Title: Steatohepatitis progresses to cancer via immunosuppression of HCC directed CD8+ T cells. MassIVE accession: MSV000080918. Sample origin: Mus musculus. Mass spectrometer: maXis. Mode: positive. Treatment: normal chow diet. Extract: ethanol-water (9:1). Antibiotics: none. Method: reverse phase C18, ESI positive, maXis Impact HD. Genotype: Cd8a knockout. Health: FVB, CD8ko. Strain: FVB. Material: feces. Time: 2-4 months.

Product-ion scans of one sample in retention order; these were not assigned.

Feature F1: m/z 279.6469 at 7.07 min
|m/z|интенсивность|
|---|---|
|81.0733|569|
|86.0952|609|
|135.1132|350|
|136.9305|999|
|181.0448|340|
|181.0899|390|
|184.0713|889|
|190.9666|410|
|204.0933|360|
|210.9699|340|
|216.9846|849|
|240.0997|609|
|241.1035|729|
|241.1749|340|
|246.9928|519|
|258.0247|330|
|258.1288|320|
|271.1065|350|

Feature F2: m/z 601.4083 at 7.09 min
|m/z|интенсивность|
|---|---|
|149.1359|143|
|159.1146|111|
|189.1641|394|
|191.1774|420|
|203.1532|107|
|203.1804|999|
|205.1997|90|
|215.1877|117|
|235.1655|87|
|249.1908|115|
|338.2788|115|
|393.2298|102|
|393.3533|213|
|411.2384|122|
|580.2900|96|
|583.4047|270|
|599.2738|107|
|601.4041|799|

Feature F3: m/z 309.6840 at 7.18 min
|m/z|интенсивность|
|---|---|
|117.0729|128|
|146.0781|120|
|154.9950|117|
|187.1485|131|
|213.0174|120|
|248.1412|228|
|255.0744|111|
|258.1602|185|
|264.8539|171|
|287.1644|240|
|293.2122|322|
|295.6775|305|
|298.1754|999|
|298.6773|348|
|299.1844|542|
|307.1189|126|
|307.1791|391|
|307.6866|146|

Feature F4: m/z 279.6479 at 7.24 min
|m/z|интенсивность|
|---|---|
|81.0689|240|
|86.0959|250|
|106.1220|213|
|112.9895|194|
|118.9210|319|
|124.9994|171|
|131.0001|291|
|154.9419|278|
|158.0419|236|
|184.0729|999|
|210.9692|190|
|216.9716|171|
|219.8799|190|
|225.0844|176|
|232.8038|194|
|246.9925|180|
|271.1451|194|
|278.1397|176|

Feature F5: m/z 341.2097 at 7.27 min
|m/z|интенсивность|
|---|---|
|135.1097|110|
|138.1354|104|
|245.0680|107|
|248.1589|100|
|257.1714|104|
|277.1843|338|
|284.2975|174|
|297.1956|122|
|298.1818|100|
|304.6949|113|
|307.1980|570|
|317.6809|100|
|319.1638|165|
|321.1985|128|
|323.1967|283|
|324.1993|113|
|339.1915|585|
|341.2082|999|

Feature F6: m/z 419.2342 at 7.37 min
|m/z|интенсивность|
|---|---|
|109.1133|104|
|184.0740|123|
|222.2364|112|
|280.1447|134|
|311.0274|150|
|314.1414|102|
|330.1651|110|
|332.0431|112|
|343.1839|259|
|357.1651|112|
|371.1756|147|
|373.2308|150|
|382.3349|179|
|386.2063|142|
|387.1984|150|
|401.2262|248|
|402.2209|166|
|419.2327|999|

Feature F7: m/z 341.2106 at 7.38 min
|m/z|интенсивность|
|---|---|
|166.9419|89|
|180.1437|102|
|189.1646|113|
|211.0120|94|
|239.1499|183|
|242.1101|91|
|266.1588|105|
|269.1377|97|
|279.2330|134|
|295.2782|91|
|300.2933|161|
|307.1930|137|
|311.2551|89|
|318.6964|89|
|323.1977|325|
|333.1862|97|
|339.1873|263|
|341.2075|999|

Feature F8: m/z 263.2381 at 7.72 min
|m/z|интенсивность|
|---|---|
|81.0711|132|
|96.0881|73|
|120.0808|62|
|146.0758|85|
|149.1355|59|
|161.1384|76|
|163.1481|135|
|167.1452|62|
|175.1476|105|
|199.0325|67|
|205.1835|82|
|220.2125|76|
|224.0584|88|
|227.1604|76|
|235.8909|59|
|245.2036|67|
|245.2241|59|
|263.2371|999|

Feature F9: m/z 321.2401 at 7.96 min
|m/z|интенсивность|
|---|---|
|109.0664|138|
|125.1313|147|
|145.0995|161|
|170.1136|161|
|200.9663|180|
|217.1365|143|
|218.1293|152|
|237.1178|152|
|241.1892|134|
|252.1963|216|
|276.1692|147|
|279.1313|161|
|279.1584|170|
|297.1924|175|
|308.1950|295|
|317.1606|152|
|319.2322|437|
|321.2422|999|

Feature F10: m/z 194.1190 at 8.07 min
|m/z|интенсивность|
|---|---|
|81.0659|65|
|105.0689|131|
|119.0880|87|
|135.0407|484|
|149.0097|131|
|149.1051|105|
|150.0580|166|
|153.9350|48|
|187.9475|105|
|194.1209|999|

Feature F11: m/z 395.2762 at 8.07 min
|m/z|интенсивность|
|---|---|
|107.0926|96|
|109.1007|121|
|123.0431|73|
|127.1136|70|
|138.0123|70|
|172.0868|81|
|205.0989|81|
|213.0705|70|
|233.1481|108|
|261.1910|101|
|313.2080|143|
|326.2988|83|
|353.1730|113|
|369.2569|75|
|374.2096|91|
|393.2618|126|
|393.3073|91|
|395.2781|999|

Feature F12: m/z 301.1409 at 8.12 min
|m/z|интенсивность|
|---|---|
|130.9974|117|
|157.1026|124|
|173.1322|128|
|183.0677|117|
|183.1101|165|
|184.8594|95|
|192.0154|121|
|235.0824|143|
|247.2032|95|
|260.1474|139|
|268.1704|245|
|281.1895|128|
|281.2900|102|
|282.2777|135|
|282.3103|135|
|289.6925|132|
|299.2069|198|
|301.1370|999|

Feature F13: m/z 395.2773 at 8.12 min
|m/z|интенсивность|
|---|---|
|146.8871|39|
|154.0975|69|
|174.9952|33|
|176.7996|106|
|198.1183|62|
|259.1450|47|
|259.1673|43|
|314.2245|33|
|351.2389|91|
|352.3379|43|
|361.3123|41|
|363.6853|34|
|373.2375|33|
|393.2054|48|
|393.2567|78|
|393.3520|51|
|393.4354|33|
|395.2773|999|

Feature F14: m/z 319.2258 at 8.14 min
|m/z|интенсивность|
|---|---|
|183.0395|44|
|191.1854|38|
|193.0557|45|
|193.2337|34|
|271.1505|41|
|275.1325|44|
|285.1684|40|
|288.1779|52|
|289.1783|37|
|295.2053|73|
|303.2377|54|
|303.6839|38|
|304.1872|44|
|308.1996|36|
|309.6777|48|
|317.1689|38|
|317.2070|239|
|319.2236|999|

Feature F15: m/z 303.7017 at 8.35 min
|m/z|интенсивность|
|---|---|
|119.0862|95|
|121.0983|86|
|133.1035|52|
|147.1201|91|
|161.0510|79|
|189.1639|62|
|224.1554|78|
|233.1596|67|
|242.1588|99|
|260.1725|207|
|272.1852|94|
|281.1877|120|
|283.1907|70|
|289.6886|122|
|292.1932|999|
|292.6967|410|
|293.1883|65|
|301.2000|109|

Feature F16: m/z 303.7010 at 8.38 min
|m/z|интенсивность|
|---|---|
|134.1036|62|
|135.1185|83|
|143.0399|65|
|161.0472|148|
|173.1334|89|
|179.0617|61|
|189.1662|67|
|203.1824|78|
|211.2071|73|
|215.1840|99|
|233.1572|93|
|260.1736|148|
|272.1815|65|
|281.1849|159|
|290.1918|104|
|292.1949|999|
|292.6966|526|
|293.1956|116|

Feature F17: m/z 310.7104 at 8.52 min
|m/z|интенсивность|
|---|---|
|135.1190|56|
|139.0182|50|
|157.0361|49|
|231.1565|143|
|240.1660|470|
|248.1438|92|
|249.1655|153|
|287.6932|94|
|290.1957|69|
|292.2642|354|
|296.6975|56|
|297.2023|63|
|299.2014|999|
|299.7039|337|
|300.2018|86|
|300.7172|50|
|301.2062|67|
|308.2074|162|

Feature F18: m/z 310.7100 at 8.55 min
|m/z|интенсивность|
|---|---|
|95.0867|67|
|97.9902|76|
|121.0942|74|
|201.1622|73|
|203.1744|100|
|231.1591|149|
|240.1655|519|
|249.1704|233|
|265.1503|69|
|287.6901|220|
|288.1920|123|
|292.2668|293|
|296.6936|176|
|299.1986|999|
|299.7035|513|
|300.2050|149|
|308.2064|144|
|308.7091|130|

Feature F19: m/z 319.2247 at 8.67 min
|m/z|интенсивность|
|---|---|
|97.1008|87|
|140.9886|93|
|144.0966|113|
|148.1258|97|
|168.1030|103|
|177.1323|90|
|240.1636|100|
|270.0821|135|
|270.2778|90|
|283.2619|93|
|285.1677|90|
|296.6895|110|
|301.2682|139|
|302.1334|87|
|309.1926|93|
|317.2172|177|
|317.3099|97|
|319.2239|999|

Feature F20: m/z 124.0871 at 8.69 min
|m/z|интенсивность|
|---|---|
|123.1141|83|
|123.8424|77|
|124.0390|597|
|124.0858|999|

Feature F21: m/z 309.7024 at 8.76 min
|m/z|интенсивность|
|---|---|
|133.0999|104|
|149.1348|112|
|161.1320|131|
|231.1613|115|
|239.1575|613|
|240.1637|192|
|248.1602|673|
|257.1616|170|
|266.1714|156|
|267.1786|107|
|286.6832|432|
|287.6920|120|
|298.1936|939|
|298.6963|772|
|299.2005|890|
|299.6985|244|
|307.1999|999|
|307.7025|142|

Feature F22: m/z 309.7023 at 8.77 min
|m/z|интенсивность|
|---|---|
|95.0844|86|
|97.9901|147|
|157.0284|64|
|159.1234|65|
|230.1536|92|
|232.1488|62|
|239.1571|262|
|240.1660|173|
|248.1616|221|
|266.1760|82|
|286.6876|154|
|295.6848|65|
|298.1955|999|
|298.6950|311|
|299.2030|198|
|300.1948|84|
|307.1911|150|
|307.6960|235|

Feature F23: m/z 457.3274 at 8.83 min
|m/z|интенсивность|
|---|---|
|100.9660|37|
|105.0678|37|
|123.0783|35|
|135.1208|39|
|165.0897|81|
|209.1117|35|
|257.2356|47|
|335.1959|40|
|389.2545|40|
|391.3092|37|
|431.3260|50|
|431.8179|47|
|437.3449|51|
|439.3548|50|
|441.3600|45|
|455.2117|61|
|455.3435|162|
|457.3273|999|

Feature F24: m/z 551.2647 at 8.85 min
|m/z|интенсивность|
|---|---|
|80.9597|38|
|136.0821|43|
|393.2002|47|
|421.1992|86|
|421.2402|88|
|423.2616|85|
|478.2929|37|
|507.2416|44|
|508.2528|43|
|523.2744|189|
|524.2679|94|
|529.5026|42|
|548.2935|56|
|548.3762|42|
|549.2641|56|
|549.3245|46|
|549.3672|60|
|551.2636|999|

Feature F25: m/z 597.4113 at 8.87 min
|m/z|интенсивность|
|---|---|
|99.0404|429|
|117.0556|60|
|123.0456|162|
|135.1199|97|
|161.1380|81|
|189.1620|77|
|360.3434|58|
|375.1707|48|
|378.2668|49|
|403.3588|315|
|427.3483|77|
|438.2694|54|
|543.3580|92|
|577.3524|57|
|595.2502|50|
|595.3498|72|
|595.4426|64|
|597.4164|999|

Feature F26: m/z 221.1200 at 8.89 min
|m/z|интенсивность|
|---|---|
|98.9745|124|
|102.9709|151|
|131.0038|320|
|131.0836|151|
|133.1009|169|
|137.0571|204|
|145.1045|200|
|149.0097|226|
|161.0969|120|
|165.0751|133|
|175.0972|231|
|181.1060|133|
|184.0931|151|
|199.1009|169|
|207.1321|142|
|215.0136|124|
|215.1833|124|
|221.1212|999|

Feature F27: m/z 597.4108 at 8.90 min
|m/z|интенсивность|
|---|---|
|99.0409|183|
|140.0729|91|
|147.0450|86|
|273.1436|57|
|311.2747|55|
|369.1231|63|
|378.6829|60|
|403.3581|222|
|404.3519|60|
|445.2518|82|
|450.2682|57|
|526.3870|66|
|543.3613|79|
|575.2994|85|
|594.4005|77|
|595.3793|99|
|595.4457|65|
|597.4137|999|

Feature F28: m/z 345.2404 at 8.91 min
|m/z|интенсивность|
|---|---|
|111.1139|38|
|127.1126|39|
|144.0971|58|
|161.1031|55|
|167.0328|51|
|169.0870|56|
|179.1762|38|
|215.1302|35|
|263.2365|45|
|264.1187|37|
|282.1434|35|
|287.0962|35|
|301.2164|38|
|330.7063|42|
|336.8821|55|
|337.1987|56|
|343.2112|105|
|345.2439|999|

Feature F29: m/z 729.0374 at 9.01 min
|m/z|интенсивность|
|---|---|
|131.0019|81|
|149.0138|29|
|197.1200|38|
|206.1253|60|
|243.1442|140|
|263.2370|35|
|319.1977|37|
|337.2067|168|
|338.2102|49|
|374.2586|999|
|374.7607|475|
|375.2620|137|
|375.7631|27|
|377.2657|357|
|378.2667|75|
|551.3950|443|
|551.8981|334|
|552.4008|128|

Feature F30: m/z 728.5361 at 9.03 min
|m/z|интенсивность|
|---|---|
|131.0018|55|
|149.0113|44|
|197.1213|56|
|206.1255|88|
|243.1450|144|
|263.2360|40|
|319.1941|66|
|337.2048|189|
|338.2076|60|
|374.2584|999|
|374.7589|440|
|375.2636|128|
|377.2668|417|
|378.2700|80|
|551.3965|405|
|551.9016|325|
|552.4009|106|
|552.9039|35|

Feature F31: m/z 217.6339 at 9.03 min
|m/z|интенсивность|
|---|---|
|79.0532|76|
|81.0712|215|
|95.0848|292|
|98.9756|55|
|99.0832|54|
|105.0681|52|
|109.0990|69|
|116.9862|82|
|119.0030|54|
|121.1046|82|
|124.1216|55|
|131.0023|853|
|149.0124|999|
|167.0232|613|
|197.1208|573|
|204.1860|55|
|206.1263|665|
|215.1349|86|

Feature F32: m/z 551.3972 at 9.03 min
|m/z|интенсивность|
|---|---|
|112.0269|44|
|121.0334|36|
|131.0012|57|
|149.0147|68|
|197.1178|73|
|206.1274|34|
|223.0491|32|
|243.1441|76|
|263.2417|53|
|319.1959|59|
|337.2060|247|
|338.2076|35|
|355.2165|32|
|374.2581|999|
|374.7600|374|
|375.2566|65|
|376.7528|32|
|551.3991|54|

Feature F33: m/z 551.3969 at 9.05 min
|m/z|интенсивность|
|---|---|
|112.0272|35|
|131.0012|48|
|133.1012|29|
|167.0253|35|
|197.1218|25|
|206.1258|104|
|243.1425|101|
|263.2315|26|
|319.1986|28|
|337.2069|165|
|374.2571|999|
|374.7586|349|
|375.2628|74|
|375.7581|27|
|393.2254|27|
|531.3038|24|
|549.3298|35|
|551.4001|83|

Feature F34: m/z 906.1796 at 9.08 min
|m/z|интенсивность|
|---|---|
|131.0020|78|
|149.0131|48|
|197.1199|96|
|206.1260|54|
|243.1451|68|
|263.2355|26|
|319.1935|52|
|337.2068|191|
|337.2686|25|
|338.2125|38|
|374.2589|999|
|374.7622|422|
|375.2621|142|
|376.2594|34|
|551.3983|880|
|551.8961|518|
|552.4030|220|
|552.8972|43|

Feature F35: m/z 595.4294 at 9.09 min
|m/z|интенсивность|
|---|---|
|131.0016|229|
|197.1230|126|
|206.1236|136|
|305.1791|109|
|337.2059|349|
|340.7381|99|
|374.2560|652|
|374.7677|120|
|416.2825|132|
|418.2948|993|
|418.7960|588|
|419.3043|289|
|419.3478|314|
|421.3685|101|
|575.4617|107|
|592.3616|173|
|593.4059|142|
|595.4372|999|

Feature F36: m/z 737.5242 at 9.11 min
|m/z|интенсивность|
|---|---|
|245.2283|158|
|263.2391|362|
|335.1672|559|
|337.2724|200|
|377.2667|146|
|379.2691|177|
|382.2442|999|
|382.7469|205|
|383.2441|810|
|383.7484|576|
|384.2422|340|
|384.7488|164|
|409.2012|349|
|411.2071|283|
|559.3821|379|
|559.8871|348|
|560.3857|318|
|560.8856|290|

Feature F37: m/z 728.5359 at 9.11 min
|m/z|интенсивность|
|---|---|
|131.0019|38|
|149.0124|30|
|197.1212|45|
|206.1228|28|
|243.1440|39|
|319.1965|50|
|337.2062|175|
|338.2100|39|
|374.2588|999|
|374.7602|425|
|375.2626|146|
|377.2668|403|
|378.2707|65|
|551.3970|778|
|551.8982|559|
|552.3998|210|
|552.8980|48|
|553.4006|29|

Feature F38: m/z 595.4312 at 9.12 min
|m/z|интенсивность|
|---|---|
|131.0003|58|
|149.0106|72|
|296.1786|67|
|317.3161|60|
|319.1977|61|
|337.2025|114|
|374.2569|541|
|374.7640|71|
|381.2758|73|
|395.2547|54|
|418.2924|472|
|418.7924|309|
|419.2921|64|
|419.3576|53|
|538.4643|60|
|592.4356|83|
|593.3917|82|
|595.4346|999|

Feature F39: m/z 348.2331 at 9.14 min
|m/z|интенсивность|
|---|---|
|80.0576|146|
|95.0851|358|
|123.1227|166|
|148.1203|161|
|149.0158|176|
|169.1120|187|
|183.1725|161|
|197.1171|161|
|206.1318|176|
|218.1249|156|
|247.1638|242|
|250.0810|182|
|303.2372|171|
|304.2321|605|
|319.2010|197|
|337.2028|999|
|338.2128|282|
|341.1754|247|

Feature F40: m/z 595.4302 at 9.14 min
|m/z|интенсивность|
|---|---|
|109.0720|109|
|296.1776|157|
|324.6524|136|
|337.2049|239|
|347.2811|111|
|356.2321|106|
|359.2208|147|
|374.2593|456|
|399.2301|122|
|415.3001|157|
|418.2951|928|
|418.7610|130|
|418.7975|244|
|419.3492|285|
|420.3006|160|
|428.2700|100|
|593.3753|182|
|595.4307|999|

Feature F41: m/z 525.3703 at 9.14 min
|m/z|интенсивность|
|---|---|
|131.0008|71|
|131.0709|202|
|197.1192|70|
|206.1326|60|
|207.1262|63|
|252.1590|74|
|319.1912|62|
|323.2191|62|
|337.2061|273|
|338.2078|70|
|374.2619|999|
|374.7177|66|
|374.7603|557|
|375.2596|166|
|375.7633|84|
|507.3043|65|
|522.3837|73|
|523.3547|74|

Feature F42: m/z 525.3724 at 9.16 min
|m/z|интенсивность|
|---|---|
|130.9997|112|
|131.0741|155|
|137.1340|67|
|155.0188|52|
|197.1201|48|
|206.1311|54|
|243.1440|97|
|257.2296|64|
|337.2067|331|
|338.2159|57|
|348.2334|87|
|349.2364|54|
|355.2106|71|
|374.2592|999|
|374.7600|373|
|375.2610|94|
|376.2577|68|
|523.3094|57|

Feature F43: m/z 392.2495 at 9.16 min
|m/z|интенсивность|
|---|---|
|83.0868|198|
|123.0457|461|
|149.0240|138|
|150.0239|124|
|159.0868|114|
|163.0742|209|
|193.0969|138|
|200.1307|111|
|247.1216|114|
|289.1537|131|
|289.2191|134|
|303.2374|114|
|317.2285|134|
|317.2502|138|
|333.2826|114|
|373.3109|976|
|374.3163|269|
|392.2487|999|

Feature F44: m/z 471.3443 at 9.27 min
|m/z|интенсивность|
|---|---|
|101.0692|22|
|152.0798|19|
|165.1195|18|
|168.1022|17|
|242.1167|39|
|253.1750|17|
|289.1777|18|
|313.1932|17|
|321.2807|33|
|328.2254|29|
|344.1851|46|
|381.7777|16|
|405.1949|23|
|433.3646|18|
|468.3031|16|
|469.3190|63|
|469.3604|56|
|471.3437|999|

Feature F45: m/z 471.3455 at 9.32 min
|m/z|интенсивность|
|---|---|
|154.9476|50|
|156.0652|53|
|191.1051|44|
|197.0615|40|
|242.1275|44|
|317.1721|44|
|320.1952|42|
|328.2334|74|
|344.1898|73|
|362.7208|40|
|403.3231|44|
|456.3704|46|
|468.2973|51|
|468.3476|59|
|469.2754|99|
|469.3260|83|
|469.3421|98|
|471.3455|999|

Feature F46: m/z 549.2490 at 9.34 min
|m/z|интенсивность|
|---|---|
|104.1092|37|
|184.0742|94|
|374.2573|60|
|374.7598|32|
|391.1919|28|
|405.2067|31|
|406.2141|37|
|420.2264|53|
|421.2382|65|
|433.2057|95|
|434.2049|53|
|434.2488|37|
|449.2197|28|
|461.1954|83|
|521.2557|110|
|522.2609|65|
|547.3644|27|
|549.2496|999|

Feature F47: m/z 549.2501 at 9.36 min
|m/z|интенсивность|
|---|---|
|104.1058|28|
|184.0753|77|
|201.1647|26|
|391.1923|30|
|405.2057|73|
|411.2872|26|
|421.2449|60|
|433.2142|61|
|434.2173|28|
|447.2173|56|
|448.2283|44|
|461.2047|47|
|462.2115|27|
|493.2541|27|
|521.2524|171|
|522.2628|54|
|547.3603|30|
|549.2500|999|

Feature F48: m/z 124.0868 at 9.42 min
|m/z|интенсивность|
|---|---|
|113.9605|38|
|124.0878|999|

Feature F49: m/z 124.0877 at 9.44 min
|m/z|интенсивность|
|---|---|
|96.0439|94|
|97.0758|114|
|124.0888|999|

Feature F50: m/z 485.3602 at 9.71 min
|m/z|интенсивность|
|---|---|
|117.0784|18|
|122.1074|22|
|189.0758|16|
|237.1085|27|
|321.2751|56|
|322.2773|24|
|329.0869|20|
|338.1398|17|
|342.1456|17|
|395.2550|19|
|421.5100|23|
|435.2512|16|
|469.3188|22|
|482.3232|27|
|482.3637|66|
|483.2489|21|
|483.3551|129|
|485.3595|999|

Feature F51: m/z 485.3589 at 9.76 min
|m/z|интенсивность|
|---|---|
|93.0688|76|
|113.0993|93|
|136.1223|81|
|144.0710|83|
|207.1759|95|
|271.1242|73|
|321.2613|154|
|322.2895|90|
|354.2040|78|
|355.2287|81|
|402.2347|68|
|412.7709|71|
|449.3303|81|
|482.2976|71|
|482.3650|210|
|483.2608|149|
|483.3766|577|
|485.3592|999|

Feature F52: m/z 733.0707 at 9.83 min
|m/z|интенсивность|
|---|---|
|244.1524|20|
|339.2237|54|
|357.2343|20|
|376.2739|221|
|376.7751|99|
|377.2803|39|
|379.2823|999|
|380.2851|166|
|554.4213|98|
|554.9244|66|
|555.4222|20|

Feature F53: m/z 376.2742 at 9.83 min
|m/z|интенсивность|
|---|---|
|100.9833|99|
|109.0993|159|
|121.0688|218|
|131.0014|152|
|135.1177|146|
|149.0065|116|
|209.1597|149|
|223.0462|225|
|244.1513|500|
|265.2525|241|
|314.9596|129|
|321.2849|109|
|339.2192|704|
|339.2769|179|
|340.2268|106|
|357.2382|169|
|357.2831|139|
|376.2715|999|

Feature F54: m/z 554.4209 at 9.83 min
|m/z|интенсивность|
|---|---|
|121.0992|62|
|134.9523|78|
|207.1348|145|
|223.0515|74|
|244.1512|174|
|339.2148|193|
|340.2332|86|
|357.2307|128|
|369.2963|78|
|376.2732|999|
|376.7758|378|
|377.1397|62|
|377.2290|64|
|377.2797|122|
|551.4097|71|
|552.2457|73|
|552.4144|121|
|554.4221|343|

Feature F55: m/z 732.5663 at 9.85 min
|m/z|интенсивность|
|---|---|
|339.2222|23|
|376.2755|124|
|376.7772|64|
|377.2679|38|
|379.2824|999|
|380.2847|145|
|554.4213|77|
|554.9232|54|

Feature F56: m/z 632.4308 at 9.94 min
|m/z|интенсивность|
|---|---|
|173.0196|33|
|183.1171|21|
|198.0522|120|
|199.1063|22|
|216.0633|999|
|217.0650|21|
|218.0716|21|
|245.2192|21|
|277.1440|20|
|282.1447|20|
|317.0636|21|
|593.3467|25|
|629.3752|31|
|629.4252|73|
|629.4703|57|
|630.3640|24|
|630.4491|48|
|632.4285|51|

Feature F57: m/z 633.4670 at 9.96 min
|m/z|интенсивность|
|---|---|
|119.0864|11|
|137.0605|10|
|173.0238|17|
|175.0969|10|
|187.1469|11|
|198.0529|41|
|216.0635|312|
|217.0682|28|
|249.0999|10|
|285.1898|11|
|330.2567|10|
|333.2049|11|
|337.2385|10|
|356.0729|11|
|494.7044|10|
|613.4451|15|
|631.4387|42|
|633.4698|999|

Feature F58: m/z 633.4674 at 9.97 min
|m/z|интенсивность|
|---|---|
|124.0156|7|
|135.1210|8|
|137.0606|9|
|216.0628|153|
|217.0664|29|
|271.2041|8|
|319.2155|9|
|331.1358|7|
|355.0733|10|
|382.3553|8|
|391.7509|7|
|417.3636|7|
|578.4874|8|
|630.4449|12|
|631.3945|20|
|631.4548|43|
|631.5016|10|
|633.4694|999|

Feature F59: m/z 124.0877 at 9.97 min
|m/z|интенсивность|
|---|---|
|123.0924|200|
|123.1142|25|
|124.0394|539|
|124.0871|999|

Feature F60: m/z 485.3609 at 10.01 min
|m/z|интенсивность|
|---|---|
|107.0873|8|
|155.0128|8|
|171.0308|10|
|173.0211|10|
|184.9960|9|
|214.1235|8|
|275.1050|10|
|306.7382|10|
|345.1611|10|
|402.4607|13|
|437.1298|8|
|450.2542|9|
|453.3577|11|
|466.3927|8|
|482.3615|38|
|483.3382|67|
|483.3816|281|
|485.3588|999|

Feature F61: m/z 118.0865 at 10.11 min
|m/z|интенсивность|
|---|---|
|92.9328|33|
|118.0868|999|

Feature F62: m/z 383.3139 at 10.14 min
|m/z|интенсивность|
|---|---|
|81.0675|51|
|110.9285|90|
|123.0154|60|
|130.0849|56|
|161.1381|65|
|179.1486|51|
|205.1948|90|
|228.1463|64|
|243.1908|90|
|273.2643|52|
|279.2268|67|
|319.3537|51|
|331.2165|52|
|360.7646|64|
|381.1899|60|
|381.2386|82|
|381.3296|101|
|383.3122|999|

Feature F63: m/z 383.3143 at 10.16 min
|m/z|интенсивность|
|---|---|
|97.1050|80|
|98.0573|67|
|118.0868|72|
|159.1116|46|
|179.0725|59|
|183.0955|59|
|189.0184|54|
|202.0321|41|
|203.1838|63|
|204.1463|100|
|220.9754|48|
|222.0419|76|
|308.7044|67|
|311.0989|54|
|331.2204|137|
|364.1736|54|
|369.3526|43|
|383.3135|999|

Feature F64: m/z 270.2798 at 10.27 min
|m/z|интенсивность|
|---|---|
|175.1525|71|
|185.0042|80|
|229.1454|108|
|243.2101|86|
|249.8635|43|
|270.2760|999|

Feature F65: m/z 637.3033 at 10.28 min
|m/z|интенсивность|
|---|---|
|133.1036|24|
|147.1146|27|
|321.2415|29|
|331.2112|29|
|337.0237|127|
|337.2350|171|
|338.2397|33|
|393.0847|72|
|469.1175|22|
|525.1812|123|
|526.1839|39|
|581.2432|432|
|582.2497|94|
|583.2418|23|
|633.3976|23|
|635.4861|999|
|637.3073|643|

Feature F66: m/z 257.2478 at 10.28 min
|m/z|интенсивность|
|---|---|
|85.1106|810|
|117.0897|540|
|121.0855|513|
|149.1356|567|
|160.1298|540|
|167.1427|999|
|171.1065|999|
|172.9519|783|
|174.1602|864|
|191.1645|837|
|215.1943|702|
|218.1172|459|
|241.1074|567|

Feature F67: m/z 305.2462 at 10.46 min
|m/z|интенсивность|
|---|---|
|113.0598|59|
|119.0895|112|
|196.1689|78|
|219.0860|87|
|261.2620|59|
|285.1958|34|
|285.2473|56|
|290.1591|47|
|302.3548|68|
|303.1416|59|
|305.2426|999|

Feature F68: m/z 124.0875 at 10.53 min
|m/z|интенсивность|
|---|---|
|115.9631|40|
|124.0873|999|

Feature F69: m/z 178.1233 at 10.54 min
|m/z|интенсивность|
|---|---|
|119.0329|62|
|119.0515|160|
|119.1440|39|
|133.0826|65|
|153.9412|51|
|178.1247|999|

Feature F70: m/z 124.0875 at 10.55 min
|m/z|интенсивность|
|---|---|
|98.9643|37|
|124.0876|999|

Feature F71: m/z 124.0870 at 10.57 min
|m/z|интенсивность|
|---|---|
|123.0579|43|
|123.0936|132|
|123.9637|60|
|124.0400|334|
|124.0873|999|

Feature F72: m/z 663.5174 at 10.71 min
|m/z|интенсивность|
|---|---|
|170.0052|42|
|209.1347|44|
|237.2047|41|
|326.2098|46|
|337.2306|153|
|347.2532|82|
|355.2620|85|
|365.2640|89|
|391.6589|44|
|436.2948|44|
|458.1768|61|
|626.4440|57|
|645.4988|51|
|660.3705|51|
|660.4789|127|
|661.4063|207|
|661.5004|999|
|663.5152|804|

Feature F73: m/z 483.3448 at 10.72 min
|m/z|интенсивность|
|---|---|
|141.1286|36|
|171.0810|36|
|173.1169|36|
|181.0567|47|
|184.1275|36|
|203.0716|71|
|218.9988|36|
|230.0659|39|
|240.1473|43|
|280.8828|47|
|313.2804|44|
|354.1952|41|
|359.2640|50|
|401.2263|39|
|425.0852|43|
|481.2819|54|
|481.3660|330|
|483.3417|999|

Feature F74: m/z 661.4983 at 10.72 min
|m/z|интенсивность|
|---|---|
|181.1043|39|
|200.9774|51|
|201.0239|47|
|301.2128|47|
|337.2357|112|
|363.1806|46|
|379.1734|40|
|381.1737|53|
|533.2092|44|
|547.3541|42|
|570.1154|43|
|649.4190|42|
|658.4369|52|
|658.4788|69|
|658.5324|44|
|659.4356|156|
|659.4803|329|
|661.5013|999|
